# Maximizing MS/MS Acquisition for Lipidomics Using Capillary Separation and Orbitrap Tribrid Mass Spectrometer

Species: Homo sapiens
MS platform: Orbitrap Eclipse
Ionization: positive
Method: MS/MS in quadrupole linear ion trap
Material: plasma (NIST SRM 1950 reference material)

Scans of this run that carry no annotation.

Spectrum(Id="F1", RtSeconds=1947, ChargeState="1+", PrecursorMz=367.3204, mz_array=[349.2390,331.1591,311.0870,243.9480,226.0440,197.0231,149.0230,135.1780,123.0751,121.0520,111.0491,109.0660,97.0280,95.0921,83.1180,81.0201,71.0001,69.0190,66.9710,59.0560,56.8960,54.9271], intensity_array=[6,5,4,9,5,100,5,6,5,6,6,9,9,12,12,12,6,13,4,10,19,7])

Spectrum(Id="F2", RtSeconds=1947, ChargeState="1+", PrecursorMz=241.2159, mz_array=[222.9521,213.0561,199.1280,185.0470,181.1180,171.0890,165.1001,157.1310,152.9970,137.0740,122.9890,114.0100,109.1240,104.9330,97.0690,95.0461,83.0840,81.0450,70.9711,69.0510,56.9250,54.9180], intensity_array=[60,30,34,34,21,34,22,37,22,21,39,22,63,63,41,64,36,26,38,72,100,83])

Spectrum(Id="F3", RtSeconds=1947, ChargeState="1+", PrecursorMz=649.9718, mz_array=[632.0301,631.5641,550.0980,549.7750,523.1140,522.7180,512.8641,511.8860,508.0660,481.7890,478.4750,466.1490,465.8040,456.7860,426.4441,423.8890,395.7980,383.6510,368.9341,284.2301,266.3340,265.2371], intensity_array=[43,78,54,59,23,44,24,23,73,35,23,23,62,23,30,100,23,37,22,39,23,30])

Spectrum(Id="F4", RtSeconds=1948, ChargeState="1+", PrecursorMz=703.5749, mz_array=[186.0420,185.0520,184.0430,86.1031], intensity_array=[7,17,100,5])

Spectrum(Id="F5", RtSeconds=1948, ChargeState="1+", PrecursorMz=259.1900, mz_array=[241.0430,231.1571,217.1301,203.1330,175.1791,170.9500,148.9600,147.1041,143.0760,136.9830,128.9081,123.0210,111.0490,107.0630,104.9471,101.0150,95.0751,93.0060,82.9621,57.9250,57.0281,55.0110], intensity_array=[72,34,69,33,70,29,45,28,30,29,51,100,97,42,34,93,42,28,29,29,62,37])

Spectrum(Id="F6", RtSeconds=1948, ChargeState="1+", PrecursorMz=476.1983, mz_array=[461.2841,372.3210,371.1451,301.9700,299.8530,299.0870,298.0030,296.0320,241.1301,240.0670,239.1690,228.2071,227.0170,225.9960,225.1090,224.1470,222.0850,167.0771,149.9540,149.0930,142.0330,88.0001], intensity_array=[23,36,38,63,25,24,51,35,48,38,26,29,41,27,31,26,36,35,30,45,100,49])

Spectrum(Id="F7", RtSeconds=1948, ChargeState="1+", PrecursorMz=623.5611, mz_array=[606.2451,605.7830,605.4611,587.6720,567.3840,514.8280,477.3870,341.2921,339.2980,282.3060,267.2560,266.2050,265.2161,135.0470,123.0691,121.0670,119.0630,109.1140,97.0001,95.0160,85.0820,81.0880], intensity_array=[8,52,64,8,7,8,6,100,59,8,10,9,23,7,11,10,7,15,13,19,18,22])

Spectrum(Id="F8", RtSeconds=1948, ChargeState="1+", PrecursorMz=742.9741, mz_array=[707.2590,620.1400,619.6981,546.9190,538.1661,537.7940,527.6990,524.7940,510.8221,510.5150,509.5861,496.1901,495.8281,469.3820,468.0140,453.9791,453.5480,411.7050,399.0040,398.4120,383.7350,184.0400], intensity_array=[7,26,18,7,22,30,9,6,22,7,7,10,12,13,8,18,10,5,9,7,7,100])

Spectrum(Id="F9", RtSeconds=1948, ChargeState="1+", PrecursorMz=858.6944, mz_array=[800.5710,676.5991,675.4980,185.1110,184.0571,86.0620], intensity_array=[5,10,3,16,100,6])

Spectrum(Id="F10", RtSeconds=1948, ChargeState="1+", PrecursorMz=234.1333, mz_array=[219.0201,217.0460,179.0950,174.9730,174.0421,163.0900,147.1500,135.0590,133.1580,123.0400,104.9930,101.0671,97.0700,95.0530,81.0960,56.9821], intensity_array=[4,7,99,3,3,3,4,5,5,6,3,3,3,8,4,100])

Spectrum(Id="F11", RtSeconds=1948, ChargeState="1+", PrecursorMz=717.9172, mz_array=[608.0190,594.0400,580.9280,579.9661,566.4660,565.9171,544.9240,523.7570,516.7081,513.2720,512.9440,495.7961,486.1240,485.6940,484.8980,470.8770,443.8170,442.6741,428.7520,387.0790,386.6800,184.1130], intensity_array=[44,18,52,18,16,38,17,30,34,21,49,16,16,25,20,69,31,21,83,16,49,100])

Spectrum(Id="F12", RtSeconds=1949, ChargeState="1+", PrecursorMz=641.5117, mz_array=[606.6530,342.3810,341.2970,340.2530,339.2610], intensity_array=[100,34,30,29,26])

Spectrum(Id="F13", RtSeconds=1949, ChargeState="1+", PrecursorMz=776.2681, mz_array=[717.0190,653.6230,607.0090,594.5060,579.9811,544.0820,543.6480,515.8890,511.9790,511.0190,469.8710,468.7840,442.7690,427.7981,385.7130,297.0410,241.1030,239.1300,227.1091,222.9750,184.0360,146.9000], intensity_array=[41,51,27,29,39,25,33,32,100,21,28,25,21,25,42,22,35,35,27,31,71,20])

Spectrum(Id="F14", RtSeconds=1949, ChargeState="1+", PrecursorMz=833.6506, mz_array=[833.6520,774.6140,650.6420,649.6320,628.6210,185.1070,184.0930,146.9171], intensity_array=[45,39,100,6,5,10,61,15])

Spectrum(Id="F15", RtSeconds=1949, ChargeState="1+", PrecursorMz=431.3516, mz_array=[413.3831,361.1731,360.8570,360.0150,358.9420,344.8570,342.9680,277.3191,212.2010,205.2630,178.9860,169.0401,167.0570,164.9190,151.0130,149.0650,91.0270,85.1130,73.0181,70.9941,68.9450,56.9750], intensity_array=[11,29,28,13,16,13,12,11,10,11,9,9,100,19,25,10,13,10,27,12,9,15])

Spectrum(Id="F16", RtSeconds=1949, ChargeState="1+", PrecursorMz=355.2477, mz_array=[284.9850,277.1370,268.9490,267.1650,249.1851,221.1290,165.1320,151.0851,149.1120,147.1241,108.9890,97.0590,95.0960,91.0611,85.0650,83.0200,73.0660,56.9561], intensity_array=[100,6,17,12,13,6,5,4,3,5,4,3,4,53,4,3,67,16])

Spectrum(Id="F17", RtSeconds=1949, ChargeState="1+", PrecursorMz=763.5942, mz_array=[286.2031,186.0630,185.0500,184.0630,86.1030], intensity_array=[5,18,31,100,5])

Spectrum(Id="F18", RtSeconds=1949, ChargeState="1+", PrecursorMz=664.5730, mz_array=[647.5861,622.8910,608.3981,607.3920,552.3911,551.3801,540.9451,498.8800,496.3290,495.3610,440.2050,439.2350], intensity_array=[14,4,52,5,86,22,5,4,100,37,12,8])

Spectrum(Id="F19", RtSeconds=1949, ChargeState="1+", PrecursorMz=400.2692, mz_array=[383.3600,295.0800,277.2110,267.2071,249.0990,239.2650,221.0370,199.0301,175.0791,164.9400,149.1240,146.9830,129.0911,112.0650,111.1480,109.0920,101.0720,88.0581,85.0980,83.1090,57.9000,56.9771], intensity_array=[12,38,85,100,94,13,33,27,14,19,19,15,31,20,28,21,42,48,21,23,13,75])

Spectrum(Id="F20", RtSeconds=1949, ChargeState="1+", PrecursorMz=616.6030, mz_array=[616.6030,581.5760,552.9451,525.8590,510.9590,483.8611,468.8711,441.7060,426.7790,399.6820,384.9871,371.6570,356.8480,343.3460,342.3070,341.3430,315.3180,314.3260,313.3000,280.2570,262.2621,250.2680], intensity_array=[44,57,26,11,30,20,51,20,52,34,38,13,39,27,30,19,25,35,21,14,100,15])

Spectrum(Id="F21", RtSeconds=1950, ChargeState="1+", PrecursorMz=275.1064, mz_array=[257.3120,201.1201,197.0740,189.0480,165.1210,149.0800,147.1370,137.0520,135.1220,133.0480,123.0360,111.1371,109.0271,107.1141,105.0451,95.0530,89.0500,85.0170,82.9961,81.0900,68.9910,56.9341], intensity_array=[45,10,61,10,18,18,9,14,21,9,39,16,20,10,100,20,9,12,11,15,9,17])

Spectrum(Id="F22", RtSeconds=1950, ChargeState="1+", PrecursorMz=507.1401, mz_array=[490.2971,465.8000,448.0351,424.1530,423.7480,412.0991,404.0880,397.0480,396.0681,395.7460,382.1400,381.6900,380.9570,371.8181,353.9231,353.3881,126.0180,123.9520,123.0011,104.0620,101.9220,67.8891], intensity_array=[13,22,11,15,24,15,9,5,7,5,9,39,5,7,28,13,6,26,100,39,6,6])

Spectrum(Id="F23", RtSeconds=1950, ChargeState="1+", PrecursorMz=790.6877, mz_array=[790.6890,731.5280,186.1340,185.0271,184.0461,86.0791], intensity_array=[9,4,11,26,100,4])

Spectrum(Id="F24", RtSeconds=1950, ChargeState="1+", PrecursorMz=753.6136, mz_array=[570.5790,186.0630,185.0320,184.0311], intensity_array=[6,12,29,100])

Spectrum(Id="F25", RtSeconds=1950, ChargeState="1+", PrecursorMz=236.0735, mz_array=[219.0831,208.0821,180.0370,179.1260,171.1461,140.9471,135.0821,133.1300,105.0620,104.0420,101.0140,95.1311,87.0301,76.9670,73.9010,70.9841,59.0190,58.0500,57.0061,55.9790], intensity_array=[100,3,39,19,6,57,7,13,10,19,3,57,3,8,3,3,11,14,40,11])

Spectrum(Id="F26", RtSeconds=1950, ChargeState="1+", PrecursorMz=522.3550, mz_array=[504.3380,339.3640,257.9701,184.0291,104.1261,86.0360], intensity_array=[14,4,5,100,67,4])

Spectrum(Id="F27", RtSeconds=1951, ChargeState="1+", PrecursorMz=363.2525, mz_array=[345.0431,250.9860,202.1800,149.0410,123.0390,95.0900,56.9750], intensity_array=[5,17,6,100,3,3,36])

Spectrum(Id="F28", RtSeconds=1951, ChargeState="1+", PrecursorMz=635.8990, mz_array=[617.6450,586.0251,554.0310,526.9120,511.8670,484.9470,483.8140,470.7900,469.8510,468.8681,442.7830,442.1510,427.7750,426.6630,400.1390,399.7361,385.6650,383.8040,267.2101,266.1920,263.3140,262.2630], intensity_array=[49,21,93,65,67,22,32,17,100,21,24,30,79,24,17,19,67,25,23,20,65,56])

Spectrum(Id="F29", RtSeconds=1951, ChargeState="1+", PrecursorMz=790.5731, mz_array=[731.5450,607.5250,186.0740,184.9960,184.1040,86.1230], intensity_array=[6,3,11,27,100,5])

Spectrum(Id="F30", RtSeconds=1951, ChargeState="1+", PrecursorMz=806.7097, mz_array=[747.5720,623.5300,184.0600,146.9910,86.0490], intensity_array=[6,14,100,3,6])

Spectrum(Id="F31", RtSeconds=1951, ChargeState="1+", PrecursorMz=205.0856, mz_array=[191.2000,189.1361,188.2270,187.8690,178.0821,164.9391,162.8570,160.9330,159.8481,149.9450,148.8690,136.1151,124.0900,122.1630,121.1100,119.9740,118.9961,105.1430,97.0391,94.0120,90.9890,54.8920], intensity_array=[35,29,70,37,100,38,26,24,57,99,57,28,26,48,35,22,55,23,36,40,28,36])

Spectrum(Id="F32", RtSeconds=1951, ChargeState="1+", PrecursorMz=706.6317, mz_array=[186.0430,185.0280,184.0571,86.0770], intensity_array=[4,11,100,5])

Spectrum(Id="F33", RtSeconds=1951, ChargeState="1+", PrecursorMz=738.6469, mz_array=[722.4880,681.4011,599.3680,535.8740,467.3940,453.3551,313.3651,304.9440,186.1580,185.1201,184.0260,107.0580,86.0880,83.0210], intensity_array=[5,4,19,6,4,4,3,4,11,21,100,3,4,3])

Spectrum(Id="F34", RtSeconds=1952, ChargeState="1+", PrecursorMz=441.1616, mz_array=[385.1790,381.2501,370.6980,356.8850,354.9891,352.0750,315.1480,265.2760,180.9060,177.1560,159.0220,125.1311,123.1491,121.0940,109.0900,99.0790,95.0090,83.0400,80.9490,71.0470,69.0300,56.8890], intensity_array=[14,12,4,7,3,37,7,6,6,3,10,3,4,4,3,100,9,5,4,5,4,4])

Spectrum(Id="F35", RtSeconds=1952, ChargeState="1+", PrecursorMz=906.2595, mz_array=[431.9670,431.1830,429.8940,429.0450,360.9081,360.0091,359.0350,357.9980,357.0870,356.1130,355.0690,300.9691,299.9101,299.0381,285.0080,240.0330,239.0010,227.0141,225.0000,221.1180,167.0600,149.0820], intensity_array=[31,38,37,45,75,94,100,45,99,99,85,41,39,70,29,33,50,37,53,50,28,28])

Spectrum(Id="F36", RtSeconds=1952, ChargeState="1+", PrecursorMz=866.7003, mz_array=[807.5521,781.5991,722.5021,683.6760,661.6820,598.4590,184.0811,146.9620,86.0780], intensity_array=[22,7,5,23,11,10,100,18,13])

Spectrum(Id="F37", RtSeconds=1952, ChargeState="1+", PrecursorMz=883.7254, mz_array=[186.0190,185.0201,184.0430,86.0161], intensity_array=[20,34,100,5])

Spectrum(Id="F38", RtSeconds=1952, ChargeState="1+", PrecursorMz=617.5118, mz_array=[599.4730,582.6021,553.9620,511.9950,469.8300,427.7261,401.0730,385.9360,344.4060,343.3391,342.3600,314.1611,281.1331,280.2671,263.3121,262.3170,251.3040,250.1661,249.1340,123.1050,95.0881,82.9591], intensity_array=[14,25,8,7,19,18,7,9,6,7,9,10,13,16,75,100,13,14,8,7,9,7])

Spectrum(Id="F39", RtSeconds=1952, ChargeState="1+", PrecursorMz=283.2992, mz_array=[142.0831,88.0831,54.9670], intensity_array=[100,38,10])

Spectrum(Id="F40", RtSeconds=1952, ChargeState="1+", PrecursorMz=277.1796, mz_array=[260.1801,250.0600,235.9801,232.0850,222.0950,221.0231,204.1940,189.0480,184.0940,180.1280,176.9920,172.8581,165.9510,159.0040,157.9450,149.1860,148.1491,137.1400,95.0510,60.0190,57.9960,56.9690], intensity_array=[31,21,53,19,100,26,22,24,23,26,29,22,34,20,27,25,31,19,20,75,20,100])

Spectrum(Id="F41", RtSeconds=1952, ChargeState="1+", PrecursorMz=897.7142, mz_array=[186.0590,185.0120,184.0331,124.9351,104.0030,86.1110], intensity_array=[6,28,100,4,3,3])

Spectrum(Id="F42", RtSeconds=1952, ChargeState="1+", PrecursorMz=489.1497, mz_array=[471.3911,433.1620,429.3950,419.3410,418.9310,411.4370,411.0150,403.0710,401.2160,400.9110,377.1620,338.9100,284.7090,202.2010,149.0140,123.0411,119.0661,109.1101,104.9891,90.9910,82.9630,72.9180], intensity_array=[26,14,19,32,55,42,87,14,22,36,80,14,18,17,30,78,44,18,100,15,17,16])

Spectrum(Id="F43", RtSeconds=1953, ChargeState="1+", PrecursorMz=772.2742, mz_array=[716.6040,592.5870,570.5850,509.8860,371.0790,315.3430,301.0361,299.0171,295.0811,241.0361,240.1171,239.0871,227.0700,225.9890,225.0291,222.0800,221.0740,184.1160,166.9881,149.0160,146.9431,86.0850], intensity_array=[37,56,23,11,12,100,11,11,12,16,19,35,17,12,26,14,23,44,11,15,28,13])

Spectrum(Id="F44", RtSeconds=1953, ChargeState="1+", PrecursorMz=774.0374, mz_array=[371.1750,369.1180,314.3790,300.9630,300.0300,299.0630,296.1970,295.1331,241.0390,240.1060,239.0901,227.1160,225.9700,224.9810,223.0260,222.0311,221.0950,184.0820,166.9671,148.9921], intensity_array=[4,4,100,6,5,9,3,6,5,6,18,6,4,15,6,4,13,7,6,7])

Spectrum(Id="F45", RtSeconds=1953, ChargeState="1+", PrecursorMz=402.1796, mz_array=[314.0991,299.9650,299.1580,296.1121,295.0881,239.9411,239.0750,228.0201,226.0251,225.0230,222.0621,221.0491,185.0710,171.0260,168.0410,167.0590,149.9740,149.0450,129.0851,99.1050,90.9780,72.9701], intensity_array=[24,47,24,100,19,60,31,14,94,81,43,33,12,19,14,23,14,23,12,50,13,15])

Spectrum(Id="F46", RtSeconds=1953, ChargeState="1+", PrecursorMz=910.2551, mz_array=[432.9720,430.9961,429.0780,361.9720,360.9370,360.0580,358.9470,358.0120,357.1470,356.0890,355.1610,301.9240,301.2921,300.9720,300.0460,299.0560,285.0630,239.0871,226.9971,225.1240,221.1140,149.0061], intensity_array=[25,50,24,31,81,80,71,61,100,53,47,26,29,39,28,52,40,46,32,41,35,27])

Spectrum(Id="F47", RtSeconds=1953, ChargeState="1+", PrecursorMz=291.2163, mz_array=[273.2610,249.1001,231.0760,212.9711,203.1941,197.1110,174.9630,172.9900,148.9890,137.0060,135.0820,123.0601,120.9790,109.0610,106.9890,105.1011,96.9640,95.0901,89.1191,69.0010,58.9100,56.9490], intensity_array=[42,27,15,16,23,36,13,18,13,32,14,43,100,48,15,28,14,38,17,17,26,63])

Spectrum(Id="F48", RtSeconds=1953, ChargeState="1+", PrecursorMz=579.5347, mz_array=[563.6160,525.2410,469.1860,411.3460,411.0310,339.2450,337.1710,313.3170,312.2191,286.2861,269.2791,268.2610,197.1900,184.0490,97.1241,96.0290,95.1000,85.0660,83.0460,81.0730,71.0390,69.0020], intensity_array=[100,10,7,9,13,9,7,35,24,11,88,92,13,8,10,7,12,14,10,16,13,11])

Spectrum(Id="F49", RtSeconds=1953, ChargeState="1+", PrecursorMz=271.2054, mz_array=[253.1240,229.0710,211.0181,201.1610,189.0511,187.1271,169.0571,149.0430,147.1500,145.0960,142.0360,135.0620,132.9730,130.0040,109.0690,99.9201,88.0270,83.0710,71.0600,69.0100,56.9231,54.9600], intensity_array=[25,75,28,23,21,21,22,25,66,29,100,21,21,47,55,20,44,40,22,29,73,28])

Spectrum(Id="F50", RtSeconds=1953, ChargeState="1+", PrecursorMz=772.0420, mz_array=[369.1650,355.0891,313.0860,299.0740,295.1031,281.0691,239.0921,226.9910,225.0361,223.0970,221.0941,184.0161,167.0291,149.0450,91.0650,72.9920], intensity_array=[39,8,10,59,49,8,100,9,67,4,65,6,28,27,8,4])

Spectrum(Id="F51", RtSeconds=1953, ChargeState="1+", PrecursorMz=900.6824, mz_array=[892.7580,841.6900,829.7640,773.5820,723.1591,717.6541,712.6380,695.6610,670.5150,649.4861,633.2730,603.5781,578.8740,577.8881,279.2250,183.9420,149.1230,146.8740,135.0910,119.1340,86.1221,83.0640], intensity_array=[5,100,7,8,5,69,5,20,7,4,5,6,5,6,5,72,6,27,5,8,17,5])

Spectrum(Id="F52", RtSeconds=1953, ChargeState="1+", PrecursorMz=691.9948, mz_array=[632.0071,599.5220,581.7560,549.9960,540.6921,523.9200,523.0920,514.0990,512.8420,508.9590,507.8570,481.9991,467.0320,465.9270,455.8381,439.6601,424.7610,423.8500,399.9731,382.7750,381.7830,354.9480], intensity_array=[54,18,29,100,25,19,59,14,16,34,44,23,15,24,16,37,48,12,15,41,30,14])

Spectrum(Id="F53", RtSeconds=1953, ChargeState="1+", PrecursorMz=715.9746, mz_array=[608.0200,580.9760,566.8171,566.0130,544.8220,538.8521,523.7930,516.7921,512.9360,495.7410,485.7400,484.6920,471.0380,443.7140,428.9720,402.7390,401.6510,400.8710,386.7220,385.7560,358.6501,183.9741], intensity_array=[75,51,19,27,29,17,42,40,100,21,19,16,47,24,42,23,29,21,82,18,32,21])

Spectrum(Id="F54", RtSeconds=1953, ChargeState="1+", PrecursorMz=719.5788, mz_array=[578.4750,185.0470,184.0320], intensity_array=[5,19,100])

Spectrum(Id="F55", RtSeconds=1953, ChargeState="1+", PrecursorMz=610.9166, mz_array=[575.5840,514.9020,511.0220,468.8610,426.7760,418.9980,415.9370,401.9240,384.9330,356.0930,355.0970,339.3551,313.3570,300.1150,299.1260,285.9650,285.0660,240.0440,239.2921,220.9810,148.9720,91.0590], intensity_array=[13,6,9,9,9,5,8,6,10,100,44,6,10,9,10,5,10,11,7,13,6,5])

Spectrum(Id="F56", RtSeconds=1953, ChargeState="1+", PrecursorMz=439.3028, mz_array=[383.1541,379.3090,327.1731], intensity_array=[100,7,85])

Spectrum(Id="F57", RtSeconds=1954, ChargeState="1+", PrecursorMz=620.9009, mz_array=[540.0320,537.8801,526.7340,512.8550,511.6920,497.8000,485.7830,484.8260,473.7290,471.2641,470.8530,470.4770,469.9010,456.1780,455.7050,429.1830,413.8370,413.0020,400.7200,386.0460,385.6810,264.1681], intensity_array=[100,12,18,50,12,54,10,13,11,11,27,13,15,12,79,11,16,10,11,11,12,15])

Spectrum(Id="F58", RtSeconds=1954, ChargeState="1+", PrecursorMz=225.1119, mz_array=[209.0051,183.0720,181.1601,153.0520,148.0031,120.0790,111.1501,106.9670,105.9820,105.0350,96.9740,95.1070,91.0681,84.9621,83.0880,82.0610,81.0021,79.0720,69.0020,56.9080,56.0321,54.9670], intensity_array=[6,15,6,19,7,100,6,90,17,26,7,9,17,24,7,16,19,22,9,14,23,48])

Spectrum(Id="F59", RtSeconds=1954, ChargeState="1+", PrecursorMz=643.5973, mz_array=[643.5920,609.1050,608.6201,606.6430,587.4120,409.0251,344.4000,343.1600,342.3610,341.6580,341.2521,340.3420,339.0470,313.2030,271.2900,135.1260,111.0990,85.1170,81.0070,72.0150,70.9070,66.9961], intensity_array=[100,2,22,2,1,1,7,5,16,2,15,10,3,2,2,1,1,2,4,2,2,1])

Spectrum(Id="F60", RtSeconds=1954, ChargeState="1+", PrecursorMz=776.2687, mz_array=[717.5470,716.0120,652.6680,606.0421,593.5671,578.9540,542.8900,514.9531,510.9320,483.8120,468.8720,441.7550,426.7191,385.0290,356.7770,316.3011,315.3420,239.1540,227.0591,225.0820,184.0710,146.9980], intensity_array=[46,63,35,39,48,45,58,25,100,27,45,23,30,25,25,28,30,34,22,25,51,34])

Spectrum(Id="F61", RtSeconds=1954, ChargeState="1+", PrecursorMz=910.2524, mz_array=[432.0011,431.0440,362.9940,361.9930,360.9720,360.0650,359.0950,358.1320,357.1421,356.7431,356.1560,354.9540,301.0351,299.8680,298.8820,241.2291,240.1800,239.0330,226.9651,224.9460,223.1450,167.0310], intensity_array=[47,28,35,88,100,51,72,69,73,38,51,48,88,49,39,32,34,52,35,37,51,33])

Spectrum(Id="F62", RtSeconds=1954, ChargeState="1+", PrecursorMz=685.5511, mz_array=[667.7780,649.6350,570.5521,430.0730,429.1021,359.9670,359.1771,358.8440,356.0710,355.0910,284.9751,239.9350,225.9030,225.0550,222.0690,221.0721,202.1730,184.2160,154.9431,149.0600,91.1270,72.9250], intensity_array=[8,9,100,19,5,19,11,13,14,24,5,6,5,12,6,7,4,11,4,8,6,9])

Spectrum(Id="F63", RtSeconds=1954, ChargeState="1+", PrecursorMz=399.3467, mz_array=[372.6960,358.8241,356.8230,356.3921,295.3170,277.2310,267.1620,249.1210,221.1420,199.0331,165.0721,151.1561,149.0050,146.9681,128.9840,111.9480,111.0550,102.1310,101.0791,88.0600,85.0790,56.9701], intensity_array=[79,29,49,20,48,76,93,100,56,38,25,24,31,20,24,21,28,23,32,61,22,76])
